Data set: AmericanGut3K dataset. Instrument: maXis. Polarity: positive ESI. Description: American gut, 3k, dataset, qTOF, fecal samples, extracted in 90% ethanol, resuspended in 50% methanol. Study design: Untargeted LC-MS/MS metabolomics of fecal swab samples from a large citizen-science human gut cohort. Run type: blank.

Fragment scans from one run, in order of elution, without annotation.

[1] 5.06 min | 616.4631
117.0898, 478 | 135.0049, 244 | 162.9628, 244 | 166.9571, 250 | 167.9366, 614 | 182.9713, 271 | 212.9151, 364 | 225.9276, 543 | 227.9252, 461 | 228.9114, 413
245.9372, 847 | 246.9196, 423 | 247.9294, 597 | 248.9175, 733 | 254.9247, 326 | 267.9447, 402 | 268.9209, 375 | 269.9356, 602 | 274.9288, 510 | 285.9478, 331
289.9418, 348 | 290.9319, 282 | 309.9523, 255 | 311.9444, 451 | 329.9510, 337 | 331.9562, 386 | 351.9587, 999 | 393.9688, 467 | 413.9763, 413 | 415.9677, 293
455.9836, 353 | 475.9961, 342 | 539.9965, 348 | 558.0183, 722 | 599.4349, 233 | 616.4567, 597

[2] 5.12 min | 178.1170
81.0698, 228 | 117.0726, 239 | 119.0490, 999 | 123.0474, 413 | 131.0036, 174

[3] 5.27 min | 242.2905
85.1039, 545 | 142.1651, 999 | 145.0182, 337 | 154.9613, 324 | 175.0354, 532 | 186.8640, 247 | 187.2165, 286 | 202.1310, 299

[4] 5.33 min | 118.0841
117.8996, 107 | 117.9608, 57 | 118.0461, 49 | 118.0863, 999

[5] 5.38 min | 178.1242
91.0529, 120 | 92.0603, 70 | 93.8668, 53 | 105.0735, 82 | 117.0709, 135 | 119.0502, 149 | 178.1214, 999

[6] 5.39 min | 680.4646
176.1336, 347 | 210.1188, 256 | 284.2513, 190 | 291.2216, 182 | 306.1667, 272 | 350.8483, 140 | 354.2676, 165 | 376.9373, 239 | 389.1531, 132 | 401.9449, 173
425.3852, 149 | 460.7854, 149 | 478.9256, 149 | 485.0473, 289 | 515.0366, 173 | 555.1155, 149 | 560.2405, 206 | 563.3921, 281 | 598.1079, 248 | 603.4522, 190
660.4703, 149 | 678.2455, 140 | 678.5178, 190 | 680.4575, 999

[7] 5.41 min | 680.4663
168.9341, 351 | 186.9093, 230 | 187.1108, 274 | 258.8742, 209 | 283.2575, 307 | 330.7867, 209 | 332.0988, 198 | 333.1967, 384 | 363.1798, 285 | 368.7849, 198
371.8846, 187 | 508.7664, 187 | 554.8576, 285 | 559.1243, 198 | 594.5987, 187 | 619.0730, 263 | 619.1431, 241 | 622.0273, 252 | 660.0793, 198 | 665.0397, 307
680.4688, 999

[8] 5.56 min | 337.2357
109.1023, 80 | 143.0815, 65 | 151.1043, 86 | 172.1406, 92 | 177.0500, 61 | 213.1218, 101 | 215.1253, 86 | 259.0947, 52 | 261.1455, 52 | 270.9872, 98
273.0826, 92 | 292.2293, 58 | 292.8712, 77 | 319.1669, 101 | 319.2790, 114 | 321.2200, 92 | 334.1047, 55 | 335.1620, 114 | 335.2213, 49 | 337.2307, 999

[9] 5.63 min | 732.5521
101.0988, 80 | 117.0902, 337 | 167.0035, 83 | 175.1349, 118 | 176.1363, 102 | 230.1345, 105 | 233.1696, 162 | 252.8784, 118 | 309.2232, 70 | 350.8459, 73
359.2076, 51 | 400.8787, 64 | 407.2735, 73 | 432.9999, 67 | 437.1875, 54 | 459.4945, 86 | 464.1273, 92 | 466.3507, 134 | 524.2881, 60 | 570.9210, 67
591.0587, 51 | 593.8542, 73 | 601.2725, 60 | 621.0270, 57 | 638.7562, 60 | 671.2728, 99 | 673.1857, 83 | 692.8174, 73 | 693.0417, 121 | 698.1143, 51
715.1932, 67 | 716.5348, 89 | 726.1783, 54 | 729.7491, 54 | 732.5452, 999

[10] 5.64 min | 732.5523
117.0917, 147 | 175.1335, 119 | 233.1819, 140 | 235.0981, 56 | 254.8984, 68 | 291.2159, 157 | 324.9857, 56 | 342.8907, 48 | 349.2464, 63 | 387.0123, 53
393.1644, 53 | 407.2996, 104 | 426.9393, 61 | 453.2848, 76 | 489.0606, 51 | 501.0956, 43 | 502.1859, 41 | 534.0170, 48 | 559.0775, 53 | 561.3972, 46
588.7119, 46 | 601.3092, 58 | 605.8878, 61 | 614.2506, 46 | 648.3940, 46 | 657.4784, 56 | 657.7401, 61 | 670.2822, 48 | 671.8130, 68 | 676.0089, 61
702.0850, 43 | 715.5310, 198 | 717.4990, 43 | 730.4911, 43 | 730.5406, 46 | 732.5434, 999

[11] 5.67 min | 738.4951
185.0026, 545 | 322.2313, 999 | 399.2212, 575 | 454.8363, 575 | 524.9413, 606 | 579.1197, 727 | 603.3607, 817 | 647.0006, 757 | 677.2394, 606 | 707.4883, 817
718.5562, 727 | 719.0531, 575 | 725.6330, 606 | 736.5717, 727

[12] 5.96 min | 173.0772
99.0812, 72 | 108.9123, 80 | 131.9289, 109 | 139.0701, 69 | 154.0922, 72 | 173.0802, 999

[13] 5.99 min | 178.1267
119.0507, 365 | 149.0225, 105 | 154.9473, 53 | 156.9586, 53 | 158.9615, 84 | 178.1229, 999

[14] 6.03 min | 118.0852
115.0512, 43 | 118.0863, 999

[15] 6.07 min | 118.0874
79.9126, 55 | 91.0541, 64 | 118.0837, 999

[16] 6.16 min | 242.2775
109.1060, 431 | 129.9970, 293 | 142.1567, 396 | 151.1454, 603 | 186.2275, 999 | 220.7503, 586 | 223.2041, 327

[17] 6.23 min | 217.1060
101.1240, 85 | 176.0941, 126 | 202.1221, 79 | 203.1425, 53 | 217.1052, 999

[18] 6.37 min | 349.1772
128.9552, 446 | 146.9961, 510 | 156.9854, 807 | 175.0276, 467 | 191.9164, 425 | 227.1835, 531 | 261.0373, 552 | 275.1440, 467 | 275.2374, 361 | 330.3003, 999
333.3061, 425

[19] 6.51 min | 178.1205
119.0474, 105 | 129.9880, 66 | 154.1469, 121 | 162.0848, 100 | 178.1230, 999

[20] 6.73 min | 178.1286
91.0559, 753 | 119.0503, 999

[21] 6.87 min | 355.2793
75.0298, 86 | 76.9991, 61 | 85.0472, 65 | 99.0614, 83 | 101.0427, 206 | 103.0600, 92 | 107.0542, 101 | 117.0745, 89 | 121.0684, 92 | 129.0747, 71
175.0313, 74 | 225.2025, 65 | 255.1251, 80 | 296.3421, 166 | 313.2927, 55 | 314.3009, 58 | 331.3055, 378 | 349.3234, 65 | 353.3493, 58 | 355.2821, 999

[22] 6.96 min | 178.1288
91.0541, 252 | 119.0497, 999 | 136.0842, 283 | 160.0634, 212

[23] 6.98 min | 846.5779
87.0438, 310 | 145.0908, 113 | 156.0394, 193 | 175.1306, 107 | 203.1241, 233 | 210.1317, 63 | 319.2108, 140 | 326.8766, 83 | 336.9013, 83 | 382.8074, 60
390.9037, 67 | 395.2613, 73 | 421.2271, 60 | 438.2002, 60 | 458.8384, 113 | 467.0546, 90 | 480.3784, 80 | 484.7210, 80 | 495.5661, 93 | 498.8799, 63
551.8192, 83 | 569.2869, 120 | 706.8480, 73 | 716.6313, 90 | 725.0633, 73 | 761.4359, 93 | 777.0214, 93 | 805.5453, 53 | 814.4532, 77 | 826.0144, 73
836.6926, 77 | 844.5967, 73 | 846.5876, 999

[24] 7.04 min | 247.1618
123.9461, 72 | 124.0862, 999 | 125.0931, 103 | 147.0935, 53 | 182.1074, 67 | 203.1376, 69

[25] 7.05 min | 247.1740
83.0611, 73 | 103.0110, 71 | 124.0873, 999 | 125.0865, 198 | 165.1155, 132 | 204.1359, 76 | 206.1382, 110 | 214.9434, 51

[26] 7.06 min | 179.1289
110.0616, 370 | 119.0501, 999 | 120.0502, 222 | 155.9699, 284 | 179.1267, 580

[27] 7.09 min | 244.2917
85.1016, 406 | 86.1059, 178 | 124.0865, 169 | 135.0052, 237 | 184.8879, 161 | 197.1101, 246 | 205.0742, 229 | 215.1254, 152 | 242.2816, 864 | 244.2920, 999

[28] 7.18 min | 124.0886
83.0567, 48 | 96.0709, 76 | 124.0864, 999

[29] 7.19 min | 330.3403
207.1296, 999 | 227.2010, 421 | 271.1886, 447 | 288.9195, 553 | 308.8877, 710 | 312.3302, 736 | 313.9642, 579 | 328.3907, 553

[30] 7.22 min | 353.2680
75.0256, 177 | 77.0079, 75 | 80.9462, 63 | 105.0123, 63 | 107.0865, 87 | 113.0759, 54 | 131.0879, 129 | 147.0816, 165 | 184.8631, 69 | 211.1087, 90
277.2382, 87 | 279.2762, 75 | 313.3006, 54 | 331.3024, 999 | 332.3011, 57 | 333.1260, 108 | 334.3005, 84 | 335.2404, 84 | 350.9825, 129 | 353.2658, 255

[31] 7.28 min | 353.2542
75.0281, 86 | 77.0075, 110 | 83.0280, 89 | 85.0268, 113 | 114.0820, 96 | 140.0800, 113 | 147.0855, 120 | 178.0837, 72 | 203.1804, 86 | 228.2069, 86
230.1442, 106 | 245.2113, 65 | 247.2100, 150 | 248.2053, 79 | 285.2603, 62 | 293.1327, 82 | 313.2874, 476 | 314.2861, 185 | 331.2987, 999 | 332.3100, 133
351.1349, 123

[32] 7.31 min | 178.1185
91.0536, 235 | 119.0492, 999 | 137.0709, 225 | 148.0860, 284

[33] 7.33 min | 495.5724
99.0453, 135 | 103.0788, 113 | 133.0871, 124 | 133.9621, 151 | 135.0048, 221 | 195.0645, 97 | 203.1225, 162 | 223.1687, 151 | 242.2811, 113 | 261.0888, 151
307.1024, 103 | 318.2100, 130 | 353.2732, 157 | 354.2653, 108 | 423.2381, 194 | 464.1149, 119 | 465.3788, 119 | 491.8728, 103 | 492.5485, 243 | 495.5707, 999

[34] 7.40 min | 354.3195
75.0267, 96 | 77.0074, 66 | 78.0022, 54 | 89.0399, 87 | 99.0600, 66 | 101.0442, 150 | 113.0816, 78 | 121.0659, 84 | 137.0936, 63 | 139.1137, 60
147.0832, 96 | 195.1742, 69 | 199.0760, 57 | 201.8671, 99 | 211.1650, 90 | 230.1344, 69 | 239.2208, 57 | 267.2430, 51 | 295.2787, 132 | 310.3142, 81
313.2923, 251 | 314.2933, 165 | 323.3310, 99 | 329.2727, 72 | 331.3011, 999 | 332.3106, 470 | 333.2876, 75 | 335.1256, 51 | 335.2724, 84 | 336.2962, 99
338.3237, 81 | 354.3163, 559

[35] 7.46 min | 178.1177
84.0780, 406 | 91.0536, 440 | 119.0521, 999 | 121.0812, 508 | 155.9223, 440

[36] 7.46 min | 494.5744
84.0927, 462 | 87.0463, 518 | 115.0731, 536 | 145.0886, 592 | 177.0878, 370 | 242.2829, 999 | 243.2912, 407 | 261.1714, 444 | 292.9711, 500 | 347.7705, 518
351.1828, 462 | 353.2786, 462 | 382.7810, 462 | 453.7070, 314 | 479.2919, 388 | 479.3727, 388 | 492.5473, 314

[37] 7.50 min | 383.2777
87.0433, 210 | 95.0156, 72 | 143.0134, 117 | 148.0190, 117 | 204.0837, 79 | 217.0951, 83 | 257.1646, 110 | 300.9434, 65 | 332.8047, 114 | 349.3039, 65
360.3325, 90 | 364.3086, 72 | 367.2695, 59 | 369.0970, 62 | 380.9494, 65 | 381.4185, 55 | 383.2772, 999

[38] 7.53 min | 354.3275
87.0283, 116 | 97.1019, 71 | 99.0587, 51 | 100.0629, 65 | 111.0664, 45 | 113.0779, 142 | 117.0716, 138 | 131.0900, 63 | 147.0810, 39 | 151.0994, 63
163.0967, 57 | 165.1622, 34 | 189.1718, 67 | 231.0842, 73 | 233.1985, 53 | 266.0602, 32 | 275.2482, 53 | 295.2766, 110 | 308.8988, 49 | 313.2924, 438
322.1897, 43 | 329.2868, 53 | 331.3056, 999 | 332.3038, 420 | 333.3163, 47 | 334.6748, 34 | 334.7641, 39 | 349.3040, 37 | 349.8182, 83 | 352.3556, 35

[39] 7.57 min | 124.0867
94.5970, 53 | 124.0861, 999

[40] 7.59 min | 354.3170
77.0085, 90 | 85.0476, 67 | 89.0627, 55 | 95.0153, 58 | 99.0635, 134 | 99.1206, 67 | 103.0576, 78 | 107.0686, 90 | 127.0951, 81 | 139.1492, 78
167.1127, 96 | 184.8889, 58 | 198.1743, 52 | 207.1364, 84 | 230.1434, 64 | 261.2264, 70 | 295.2887, 209 | 304.1107, 99 | 313.2892, 276 | 314.2921, 122
320.9621, 99 | 331.3018, 999 | 332.3027, 212 | 335.2860, 84 | 339.1044, 49 | 349.3090, 168 | 352.2749, 49 | 354.3204, 807
